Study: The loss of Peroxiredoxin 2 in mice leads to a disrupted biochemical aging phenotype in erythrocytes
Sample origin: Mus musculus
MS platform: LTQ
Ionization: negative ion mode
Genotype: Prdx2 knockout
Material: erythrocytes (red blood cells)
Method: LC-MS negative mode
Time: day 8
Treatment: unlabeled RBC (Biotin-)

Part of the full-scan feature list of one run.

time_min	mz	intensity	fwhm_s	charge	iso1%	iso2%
5.85	349.6	1.8e4	2	-	-	-
5.85	330.7	1.8e4	4	-	-	-
5.86	777.0	7.7e4	11	1	46	24
5.86	875.6	3.1e4	39	-	-	-
5.86	560.6	2.1e4	37	-	-	-
5.86	346.4	7.4e4	38	1	36	13
5.86	717.6	3.0e4	31	-	-	-
5.86	436.4	2.9e4	2	1	34	-
5.86	766.5	2.0e4	12	1	54	26
5.86	373.0	2.0e4	9	-	-	-
5.86	716.5	1.7e4	8	-	-	-
5.87	763.2	3.6e4	9	1	50	-
5.88	403.4	8.0e4	37	-	-	-
5.88	536.6	3.4e4	11	1	40	-
5.88	887.4	1.6e4	3	-	-	-
5.88	648.6	4.2e4	39	-	-	-
5.88	855.5	1.6e4	6	-	-	-
5.90	445.4	1.4e5	39	-	-	-
5.90	311.4	1.2e5	2	1	21	-
5.90	859.5	1.7e4	11	-	-	-
5.90	773.7	1.6e4	7	-	-	-
5.90	761.6	1.6e4	26	-	-	-
5.91	556.1	2.7e4	2	1	30	-
5.91	570.0	4.0e4	2	1	35	-
5.92	862.1	2.5e4	17	-	-	-
5.92	462.3	1.8e4	4	-	-	-
5.92	473.4	1.6e4	4	-	-	-
5.93	124.1	6.7e4	60	-	-	-
5.93	886.6	5.4e4	8	-	-	-
5.93	475.4	1.7e4	4	-	-	-
5.94	474.0	7.2e4	2	-	-	-
5.94	316.7	1.9e4	6	-	-	-
5.94	459.9	2.5e4	2	-	-	-
5.95	885.6	8.0e4	9	-	-	-
5.95	367.5	3.0e4	4	1	34	20
5.95	836.4	2.2e4	8	-	-	-
5.96	618.6	2.8e4	3	1	44	-
5.96	119.1	2.9e4	57	-	-	-
5.96	887.6	2.7e4	8	1	38	-
5.96	860.1	2.6e4	15	-	-	-
5.96	106.0	1.8e4	8	-	-	-
5.98	595.8	3.4e4	3	-	-	-
5.98	372.6	1.9e4	6	-	-	-
5.98	582.0	2.6e4	2	-	-	-
5.98	597.1	1.9e4	2	-	-	-
6.00	861.2	2.5e4	20	-	-	-
6.00	406.5	2.0e4	18	-	-	-
6.00	373.0	1.7e4	2	-	-	-
6.00	400.7	1.6e4	6	-	-	-
6.01	570.0	1.5e5	2	1	35	7
6.01	556.1	9.9e4	2	1	21	-
6.01	480.3	8.5e4	2	1	40	-
6.01	500.0	3.1e4	2	1	39	-
6.01	339.3	2.4e4	2	-	-	-
6.01	542.0	1.7e4	3	-	-	-
6.01	167.2	1.7e4	49	-	-	-
6.02	541.7	2.9e4	3	1	41	-
6.02	555.5	2.5e4	2	-	-	-
6.03	179.1	3.1e4	61	-	-	-
6.04	759.6	4.0e4	39	-	-	-
6.04	186.2	3.2e4	48	-	-	-
6.04	776.7	1.7e4	6	-	-	-
6.05	106.5	7.1e4	8	-	-	-
6.05	762.6	2.3e4	9	-	-	-
6.06	161.1	4.3e4	48	-	-	-
6.06	649.7	2.1e4	35	-	-	-
6.07	173.1	6.8e4	27	-	-	-
6.07	183.2	2.5e4	60	-	-	-
6.07	278.2	1.8e4	51	-	-	-
6.08	596.0	5.9e4	2	1	30	8
6.08	582.1	4.0e4	2	1	30	-
6.08	846.3	1.8e4	24	-	-	-
6.08	848.1	1.7e4	3	-	-	-
6.09	164.2	4.0e4	50	-	-	-
6.09	879.9	2.0e4	9	1	64	-
6.10	372.9	2.0e4	15	-	-	-
6.10	166.1	3.7e4	50	-	-	-
6.10	328.9	1.6e4	9	-	-	-
6.10	396.7	1.6e4	2	-	-	-
6.12	859.2	1.7e4	11	-	-	-
6.13	874.6	5.1e4	40	-	-	-
6.14	884.1	2.5e4	6	-	-	-
6.16	831.1	2.4e4	3	-	-	-
6.16	526.7	2.1e4	3	-	-	-
6.17	465.4	1.3e5	2	1	29	12
6.17	184.1	4.3e4	66	-	-	-
6.17	858.1	2.2e4	6	-	-	-
6.18	185.1	3.5e4	49	-	-	-
6.18	146.1	1.9e4	34	-	-	-
6.19	873.6	6.5e4	39	-	-	-
6.21	859.7	2.2e4	3	-	-	-
6.21	885.1	2.0e4	11	-	-	-
6.21	820.2	2.0e4	6	-	-	-
6.21	831.7	1.4e5	13	-	-	-
6.21	789.5	2.4e4	40	-	-	-
6.23	854.4	1.9e5	3	1	53	18
6.23	790.6	2.1e4	23	-	-	-
6.23	101.2	2.6e4	52	-	-	-
6.24	832.7	9.6e4	13	-	-	-
6.25	106.1	1.9e4	6	-	-	-
6.25	818.2	8.2e4	7	1	58	-
6.25	870.2	1.9e4	13	1	84	-
6.26	409.4	8.2e4	3	1	24	6
6.27	165.1	8.6e4	52	-	-	-
6.27	102.2	1.8e4	46	-	-	-
6.30	159.1	4.0e4	31	-	-	-
6.30	229.0	2.5e4	8	-	-	-
6.30	243.1	1.7e4	11	-	-	-
6.31	145.0	1.4e5	9	-	-	-
6.33	137.1	1.7e4	48	-	-	-
6.35	213.2	6.7e5	6	1	14	2
6.35	254.5	2.0e5	8	-	-	-
6.35	253.4	7.8e4	6	-	-	-
6.36	316.6	1.8e4	28	-	-	-
6.38	190.3	2.6e4	6	-	-	-
6.57	103.2	4.5e4	2	-	-	-
6.57	102.2	3.8e4	2	-	-	-
6.57	146.1	2.8e4	2	-	-	-
6.57	104.2	1.7e4	3	-	-	-
6.63	106.4	1.6e4	9	-	-	-
